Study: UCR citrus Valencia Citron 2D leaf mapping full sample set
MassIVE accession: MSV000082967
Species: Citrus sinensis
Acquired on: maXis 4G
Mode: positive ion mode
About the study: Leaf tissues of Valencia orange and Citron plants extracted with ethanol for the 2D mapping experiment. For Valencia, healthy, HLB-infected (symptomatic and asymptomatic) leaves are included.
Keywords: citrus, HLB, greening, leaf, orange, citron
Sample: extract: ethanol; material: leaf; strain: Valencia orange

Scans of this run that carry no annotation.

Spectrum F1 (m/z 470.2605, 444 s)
VS [over 50%]: 470.261. S [15 to 50%]: 466.163. M [4 to 15%]: 349.170 / 350.185 / 448.154 / 454.225 / 468.159. W [up to 4%]: 89.060 / 141.125 / 151.097 / 177.115 / 254.147 / 305.119 / 333.138 / 334.140 / 345.183 / 347.032 / 352.183 / 377.208 / 402.172 / 419.927 / 420.195 / 424.685 / 436.147 / 439.502 / 441.277 / 442.201 / 449.124 / 450.146 / 451.217 / 452.147 / 455.243 / 457.680 / 466.093 / 467.131 / 467.163.

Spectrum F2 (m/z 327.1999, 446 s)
VS [over 50%]: 327.198. S [15 to 50%]: 85.101 / 86.107 / 91.057 / 99.081 / 121.093 / 149.096 / 177.109 / 216.009 / 223.117 / 227.084 / 249.076 / 271.229 / 279.212 / 292.926 / 293.069 / 300.202 / 309.236 / 310.194 / 325.145. M [4 to 15%]: 193.067 / 213.065 / 305.090 / 311.181.

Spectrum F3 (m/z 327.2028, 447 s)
VS [over 50%]: 327.201. M [4 to 15%]: 91.056 / 92.060 / 93.070 / 95.086 / 103.046 / 119.085 / 121.017 / 164.102 / 167.972 / 171.011 / 173.132 / 182.997 / 185.021 / 199.031 / 199.054 / 213.065 / 221.157 / 248.961 / 267.107 / 267.262 / 268.185 / 271.131 / 280.049 / 286.997 / 287.253 / 290.084 / 291.222 / 298.182 / 305.870 / 313.374 / 319.218 / 325.165.

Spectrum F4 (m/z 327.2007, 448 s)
VS [over 50%]: 327.200. M [4 to 15%]: 91.043 / 91.069 / 93.070 / 109.101 / 111.047 / 117.087 / 121.100 / 134.107 / 141.001 / 145.073 / 145.126 / 151.110 / 158.108 / 159.012 / 159.116 / 187.120 / 213.040 / 213.060 / 246.107 / 262.046 / 264.902 / 274.074 / 287.165 / 289.942 / 293.090 / 299.084 / 300.178 / 301.207 / 308.214 / 309.133 / 323.161 / 325.084.

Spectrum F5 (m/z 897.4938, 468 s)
VS [over 50%]: 897.494. M [4 to 15%]: 89.054 / 133.077 / 155.075 / 171.061 / 177.057 / 185.080 / 227.120 / 231.960 / 262.081 / 295.097 / 296.131 / 342.933 / 359.026 / 385.284 / 391.191 / 393.203 / 435.213 / 494.578 / 549.065 / 629.779 / 647.245 / 662.052 / 727.919 / 748.523 / 782.857 / 880.694 / 893.541 / 894.580 / 895.570. W [up to 4%]: 267.081 / 273.130 / 385.150 / 405.741 / 523.293 / 628.015.

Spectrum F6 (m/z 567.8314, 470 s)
VS [over 50%]: 105.070. M [4 to 15%]: 89.059 / 102.062 / 103.069 / 106.086 / 117.091 / 149.105 / 163.996 / 173.974 / 177.112 / 183.108 / 210.123 / 232.132 / 233.101 / 236.905 / 241.077 / 309.163 / 329.206 / 369.679 / 384.235 / 391.718 / 392.202 / 402.181 / 407.227 / 455.259 / 489.293 / 504.800 / 527.180 / 529.807 / 559.313 / 564.761.

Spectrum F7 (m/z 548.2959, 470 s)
VS [over 50%]: 105.070 / 548.300. S [15 to 50%]: 545.293 / 545.791 / 545.818. M [4 to 15%]: 106.072 / 133.081 / 134.014 / 144.078 / 147.086 / 151.075 / 199.092 / 215.086 / 243.155 / 271.121 / 276.161 / 283.057 / 284.157 / 288.920 / 308.174 / 308.986 / 324.836 / 325.923 / 341.196 / 373.219 / 375.199 / 389.245 / 391.215 / 397.248 / 410.176 / 433.751 / 447.708 / 474.024 / 494.280 / 508.327 / 546.333.

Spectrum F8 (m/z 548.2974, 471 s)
VS [over 50%]: 548.298. S [15 to 50%]: 105.069. M [4 to 15%]: 133.083 / 271.154 / 276.154 / 545.265 / 545.294 / 545.813 / 546.328. W [up to 4%]: 105.108 / 123.117 / 146.096 / 159.012 / 163.078 / 177.058 / 188.110 / 189.043 / 207.117 / 208.056 / 222.138 / 248.135 / 257.106 / 310.921 / 316.972 / 330.182 / 393.068 / 416.907 / 423.208 / 477.183 / 483.104 / 485.263 / 487.118 / 507.241 / 508.106 / 537.811 / 545.724.

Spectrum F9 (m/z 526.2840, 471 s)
VS [over 50%]: 105.069 / 526.284. S [15 to 50%]: 523.276 / 523.778. M [4 to 15%]: 89.059 / 106.078 / 131.085 / 133.085 / 155.097 / 165.064 / 165.092 / 167.032 / 174.075 / 179.015 / 179.104 / 190.005 / 210.118 / 225.128 / 233.067 / 239.028 / 289.996 / 306.148 / 324.166 / 326.862 / 369.110 / 374.207 / 419.975 / 424.038 / 427.884 / 437.226 / 443.231 / 449.238 / 463.282 / 463.767 / 477.106 / 524.221.

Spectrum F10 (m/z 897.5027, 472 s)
VS [over 50%]: 897.498. M [4 to 15%]: 227.127 / 463.246 / 893.543. W [up to 4%]: 85.029 / 89.062 / 92.060 / 105.072 / 113.095 / 133.085 / 147.096 / 185.080 / 215.092 / 232.093 / 234.100 / 271.153 / 287.107 / 315.167 / 331.183 / 356.214 / 391.199 / 552.810 / 556.668 / 567.305 / 568.315 / 595.323 / 616.265 / 654.233 / 655.299 / 674.149 / 748.137 / 793.443 / 837.573 / 894.553 / 894.959 / 895.688.

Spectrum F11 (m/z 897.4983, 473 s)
VS [over 50%]: 897.495. M [4 to 15%]: 171.061 / 375.199 / 893.549. W [up to 4%]: 102.948 / 105.072 / 133.086 / 165.094 / 178.913 / 183.101 / 208.122 / 215.090 / 225.130 / 229.107 / 257.138 / 264.849 / 270.151 / 359.209 / 373.208 / 413.188 / 456.133 / 463.266 / 465.286 / 477.213 / 507.285 / 524.267 / 551.308 / 553.957 / 568.304 / 596.341 / 661.987 / 666.777 / 669.364 / 839.497 / 852.381 / 894.565.

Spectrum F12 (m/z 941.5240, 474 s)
VS [over 50%]: 941.519. M [4 to 15%]: 187.146 / 258.133 / 272.165 / 279.942 / 287.153 / 301.162 / 331.165 / 366.074 / 382.859 / 407.943 / 429.084 / 443.190 / 453.835 / 461.007 / 494.970 / 511.856 / 557.243 / 562.184 / 614.290 / 631.871 / 671.765 / 672.522 / 678.475 / 720.873 / 756.896 / 836.037 / 882.033 / 893.405 / 896.952 / 937.598 / 938.542. W [up to 4%]: 105.071 / 273.163 / 391.177 / 617.960.

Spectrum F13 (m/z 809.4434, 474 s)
VS [over 50%]: 809.447. M [4 to 15%]: 435.221 / 684.336 / 805.481 / 807.468. W [up to 4%]: 103.057 / 151.005 / 155.066 / 177.061 / 199.046 / 223.111 / 230.999 / 243.125 / 287.149 / 309.207 / 353.135 / 442.225 / 458.421 / 463.257 / 476.153 / 479.252 / 504.998 / 507.271 / 555.283 / 568.735 / 579.337 / 581.403 / 607.129 / 609.446 / 615.327 / 618.565 / 674.416 / 744.339 / 770.247 / 788.441 / 805.563.

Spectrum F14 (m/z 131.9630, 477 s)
VS [over 50%]: 121.965. S [15 to 50%]: 131.960. M [4 to 15%]: 80.933 / 113.962 / 123.965.

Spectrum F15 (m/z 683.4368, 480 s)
VS [over 50%]: 683.431. M [4 to 15%]: 611.330. W [up to 4%]: 89.056 / 119.076 / 155.044 / 221.138 / 229.097 / 230.118 / 232.997 / 246.110 / 259.119 / 277.117 / 288.878 / 291.229 / 303.126 / 305.811 / 315.168 / 333.718 / 337.276 / 347.183 / 354.948 / 379.739 / 399.216 / 445.315 / 465.141 / 527.313 / 559.302 / 560.377 / 562.372 / 583.098 / 605.048 / 607.607 / 635.380 / 645.358 / 679.693 / 681.433.

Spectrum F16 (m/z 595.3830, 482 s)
VS [over 50%]: 595.378. M [4 to 15%]: 133.086 / 232.107 / 254.149 / 451.217 / 480.475 / 523.288 / 592.884. W [up to 4%]: 89.063 / 105.054 / 121.065 / 199.091 / 235.149 / 243.120 / 243.157 / 249.149 / 260.024 / 309.194 / 315.173 / 322.960 / 333.198 / 358.820 / 438.220 / 440.980 / 496.248 / 503.391 / 507.325 / 509.271 / 521.289 / 529.685 / 551.121 / 553.250 / 567.904 / 584.352 / 584.398 / 584.872.

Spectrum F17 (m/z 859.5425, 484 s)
VS [over 50%]: 859.541. M [4 to 15%]: 773.438 / 855.582. W [up to 4%]: 85.103 / 121.068 / 171.060 / 199.094 / 243.130 / 246.110 / 271.163 / 287.149 / 287.182 / 331.171 / 347.169 / 391.191 / 419.215 / 419.252 / 463.249 / 479.250 / 485.288 / 490.005 / 507.280 / 523.269 / 533.521 / 567.305 / 595.335 / 596.329 / 611.329 / 639.354 / 727.452 / 774.434 / 775.433 / 783.441 / 787.437 / 788.449 / 856.596.

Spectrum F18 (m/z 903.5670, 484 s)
VS [over 50%]: 903.565. M [4 to 15%]: 817.451 / 899.617 / 900.615. W [up to 4%]: 89.061 / 121.068 / 135.081 / 147.072 / 199.095 / 215.099 / 243.122 / 260.129 / 293.239 / 375.198 / 376.213 / 435.220 / 463.256 / 479.252 / 489.238 / 520.212 / 523.277 / 524.282 / 551.308 / 568.291 / 611.314 / 612.343 / 640.435 / 655.347 / 683.374 / 818.474 / 819.464 / 832.470 / 833.889 / 900.525 / 900.974 / 901.635.

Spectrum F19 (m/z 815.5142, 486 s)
VS [over 50%]: 815.515. M [4 to 15%]: 729.404 / 730.410 / 811.564. W [up to 4%]: 85.103 / 87.046 / 89.059 / 199.105 / 215.091 / 243.124 / 248.210 / 271.152 / 287.145 / 291.240 / 331.175 / 375.202 / 391.197 / 419.229 / 427.039 / 435.219 / 463.254 / 464.242 / 523.272 / 551.311 / 567.335 / 595.332 / 689.385 / 731.407 / 743.416 / 771.481 / 772.495 / 812.565 / 813.585.

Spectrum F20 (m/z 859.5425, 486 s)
VS [over 50%]: 859.540. M [4 to 15%]: 773.433 / 774.439 / 855.589. W [up to 4%]: 89.058 / 133.088 / 155.069 / 171.064 / 215.089 / 216.099 / 243.123 / 246.070 / 259.111 / 271.155 / 292.231 / 331.176 / 375.221 / 391.203 / 419.224 / 435.225 / 479.246 / 507.278 / 523.278 / 524.279 / 564.941 / 567.296 / 595.323 / 611.327 / 775.448 / 787.440 / 831.246 / 838.552 / 856.584 / 856.643 / 857.591 / 857.632.

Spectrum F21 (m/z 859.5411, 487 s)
VS [over 50%]: 859.542. M [4 to 15%]: 773.429 / 855.588. W [up to 4%]: 133.085 / 155.066 / 171.065 / 199.097 / 200.101 / 227.124 / 243.121 / 247.202 / 262.104 / 271.151 / 287.149 / 291.232 / 331.173 / 391.200 / 419.227 / 435.222 / 463.261 / 479.249 / 507.274 / 523.264 / 551.306 / 611.325 / 771.473 / 774.436 / 775.438 / 787.426 / 787.462 / 788.434 / 801.458 / 829.503 / 838.572 / 856.600 / 857.586.

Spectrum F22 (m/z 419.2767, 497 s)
VS [over 50%]: 419.275. M [4 to 15%]: 143.075 / 189.041 / 319.108 / 376.138 / 379.175 / 416.755. W [up to 4%]: 184.047 / 196.920 / 240.982 / 247.203 / 258.999 / 372.162 / 377.171 / 389.261 / 415.185 / 415.433.

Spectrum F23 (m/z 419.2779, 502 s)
VS [over 50%]: 419.275. S [15 to 50%]: 260.918 / 417.238. M [4 to 15%]: 82.944 / 146.984 / 149.023 / 177.054 / 183.035 / 187.075 / 277.082 / 303.064 / 315.086 / 397.167.

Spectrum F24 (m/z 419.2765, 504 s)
VS [over 50%]: 419.279. M [4 to 15%]: 181.958 / 227.040 / 264.238 / 359.217 / 372.247 / 399.249 / 403.970 / 406.785.

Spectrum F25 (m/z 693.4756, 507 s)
VS [over 50%]: 693.472. S [15 to 50%]: 145.099 / 262.229. M [4 to 15%]: 79.054 / 121.069 / 133.083 / 170.036 / 217.994 / 241.005 / 249.056 / 254.083 / 257.244 / 273.135 / 299.981 / 346.915 / 395.004 / 408.878 / 410.139 / 415.777 / 461.888 / 479.219 / 496.093 / 505.298 / 508.133 / 528.791 / 529.381 / 554.259 / 562.245 / 578.520 / 609.377 / 676.470.

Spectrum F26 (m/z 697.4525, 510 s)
VS [over 50%]: 697.455. M [4 to 15%]: 177.132. W [up to 4%]: 155.109 / 168.997 / 216.104 / 259.138 / 287.151 / 287.874 / 298.844 / 302.943 / 313.074 / 314.093 / 323.110 / 345.190 / 375.195 / 379.989 / 395.942 / 417.097 / 447.979 / 467.121 / 522.870 / 524.986 / 535.163 / 538.726 / 545.749 / 552.240 / 555.391 / 557.284 / 585.209 / 597.320 / 599.316 / 609.397 / 612.344 / 650.659 / 693.476 / 694.509.

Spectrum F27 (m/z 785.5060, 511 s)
VS [over 50%]: 785.504. M [4 to 15%]: 117.036 / 261.222 / 303.152 / 435.242 / 470.093 / 750.266 / 782.559. W [up to 4%]: 87.045 / 127.035 / 152.954 / 177.058 / 215.092 / 250.154 / 262.103 / 281.851 / 288.147 / 331.178 / 339.171 / 347.160 / 376.968 / 419.220 / 445.760 / 487.806 / 539.353 / 562.935 / 565.231 / 581.332 / 635.505 / 646.653 / 679.391 / 685.359 / 736.995 / 740.340 / 764.541 / 781.572.

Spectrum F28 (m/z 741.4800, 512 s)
VS [over 50%]: 741.480. M [4 to 15%]: 642.372. W [up to 4%]: 140.082 / 174.986 / 183.099 / 208.123 / 215.088 / 229.113 / 259.121 / 299.874 / 304.864 / 305.255 / 328.969 / 333.237 / 405.951 / 427.797 / 435.220 / 450.945 / 473.078 / 479.249 / 507.262 / 511.094 / 512.756 / 536.960 / 543.326 / 591.207 / 593.976 / 603.328 / 632.818 / 647.280 / 648.984 / 656.400 / 698.798 / 736.622 / 737.479 / 739.110.

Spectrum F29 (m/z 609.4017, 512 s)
VS [over 50%]: 609.400. M [4 to 15%]: 156.085 / 243.119 / 509.274 / 549.279. W [up to 4%]: 135.113 / 227.938 / 245.102 / 262.229 / 302.888 / 306.941 / 331.177 / 338.132 / 341.019 / 354.804 / 359.977 / 372.876 / 413.295 / 461.243 / 463.114 / 469.241 / 511.884 / 525.182 / 543.364 / 547.401 / 591.279 / 606.397 / 606.453 / 606.827.

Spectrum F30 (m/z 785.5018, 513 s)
VS [over 50%]: 785.504. M [4 to 15%]: 85.102 / 89.063 / 91.056 / 127.008 / 161.096 / 183.100 / 188.955 / 199.097 / 202.015 / 286.053 / 301.164 / 306.119 / 306.250 / 450.243 / 462.045 / 523.258 / 528.281 / 568.070 / 576.151 / 625.139 / 663.127 / 663.246 / 667.175 / 670.768 / 705.405 / 780.571 / 782.573 / 783.573. W [up to 4%]: 205.120 / 236.146 / 415.885 / 479.251 / 618.017 / 654.446 / 699.401.

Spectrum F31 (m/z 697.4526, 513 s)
VS [over 50%]: 697.447. M [4 to 15%]: 694.496. W [up to 4%]: 125.929 / 127.036 / 135.087 / 155.070 / 183.093 / 189.013 / 193.128 / 200.078 / 200.904 / 238.993 / 243.093 / 243.120 / 261.226 / 262.223 / 271.160 / 287.243 / 303.130 / 305.249 / 315.194 / 317.152 / 334.166 / 419.221 / 429.752 / 432.199 / 436.908 / 486.739 / 597.325 / 612.674 / 615.165 / 640.375 / 650.804 / 660.272 / 693.488 / 695.451.

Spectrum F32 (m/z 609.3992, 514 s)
VS [over 50%]: 609.398. M [4 to 15%]: 109.065 / 127.041 / 136.007 / 177.021 / 200.101 / 220.885 / 259.031 / 273.989 / 323.099 / 330.916 / 347.155 / 401.195 / 469.200 / 470.809 / 510.283 / 524.285 / 561.227 / 606.422. W [up to 4%]: 448.874 / 509.725 / 523.296 / 586.093 / 605.969 / 606.361.

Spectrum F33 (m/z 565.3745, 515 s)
VS [over 50%]: 565.371. M [4 to 15%]: 177.045 / 251.089 / 273.902 / 307.090 / 325.276 / 328.828 / 360.166 / 363.158 / 383.039 / 386.351 / 399.207 / 435.242 / 464.894 / 466.896 / 475.921 / 494.857 / 521.061 / 563.854. W [up to 4%]: 173.045 / 276.126 / 354.918 / 407.224 / 407.800 / 427.210 / 437.756 / 465.250 / 492.097 / 549.247 / 561.896.

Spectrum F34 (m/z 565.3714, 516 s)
VS [over 50%]: 565.372. M [4 to 15%]: 139.004 / 185.131 / 189.047 / 222.151 / 240.930 / 259.039 / 273.106 / 292.888 / 313.076 / 331.036 / 332.118 / 339.209 / 377.124 / 388.890 / 397.171 / 397.899 / 411.010 / 421.754 / 434.241 / 439.097 / 442.218 / 460.218 / 465.033 / 483.931 / 517.245 / 531.106 / 534.476 / 537.258 / 542.081 / 549.238 / 550.267 / 560.210.

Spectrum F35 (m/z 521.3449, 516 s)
VS [over 50%]: 521.346. M [4 to 15%]: 199.095 / 211.967 / 353.157 / 374.838 / 374.994 / 379.217 / 381.109 / 413.192 / 435.177 / 465.206 / 474.884 / 482.746 / 514.114. W [up to 4%]: 300.743.

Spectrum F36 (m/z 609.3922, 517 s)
VS [over 50%]: 127.033 / 248.088 / 314.910 / 315.959 / 333.974 / 339.068 / 395.949 / 469.367 / 509.278 / 565.345 / 565.436. S [15 to 50%]: 188.081 / 309.170 / 568.853 / 603.506 / 604.502 / 606.457.

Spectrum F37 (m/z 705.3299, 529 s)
VS [over 50%]: 608.262. S [15 to 50%]: 475.221 / 535.229 / 609.263. M [4 to 15%]: 184.116 / 236.144 / 237.142 / 258.231 / 265.115 / 340.176 / 356.182 / 363.034 / 384.132 / 412.141 / 419.185 / 428.203 / 433.194 / 445.201 / 447.218 / 466.013 / 476.213 / 505.167 / 536.270 / 547.265 / 549.265 / 550.254 / 551.513 / 562.233 / 595.840 / 607.237 / 608.150 / 608.331 / 610.254 / 646.323 / 686.781 / 698.039.

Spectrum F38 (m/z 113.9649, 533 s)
VS [over 50%]: 91.001. S [15 to 50%]: 82.993 / 100.007 / 100.945 / 101.005 / 103.012 / 113.968. M [4 to 15%]: 92.004 / 107.962 / 112.024.

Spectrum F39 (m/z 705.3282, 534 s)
VS [over 50%]: 608.265. S [15 to 50%]: 475.208 / 609.266. M [4 to 15%]: 235.124 / 433.204 / 447.221 / 463.215 / 533.212 / 535.229 / 549.247 / 593.241 / 607.238 / 609.412 / 610.269 / 705.334. W [up to 4%]: 168.102 / 219.090 / 222.136 / 251.084 / 277.107 / 301.084 / 305.135 / 310.198 / 315.108 / 381.147 / 399.175 / 406.205 / 408.840 / 417.199 / 418.227 / 493.214 / 503.265 / 521.253 / 536.233 / 549.210 / 607.290.

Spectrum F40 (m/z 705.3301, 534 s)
VS [over 50%]: 608.262. S [15 to 50%]: 609.267. M [4 to 15%]: 223.125 / 447.218 / 475.214 / 535.233 / 536.233 / 607.258 / 610.267. W [up to 4%]: 89.061 / 99.049 / 123.117 / 212.159 / 321.210 / 402.156 / 419.197 / 433.194 / 436.200 / 457.128 / 460.231 / 464.210 / 466.094 / 473.201 / 476.216 / 521.254 / 538.501 / 549.244 / 550.251 / 568.497 / 576.340 / 580.213 / 609.718 / 610.329 / 703.464.
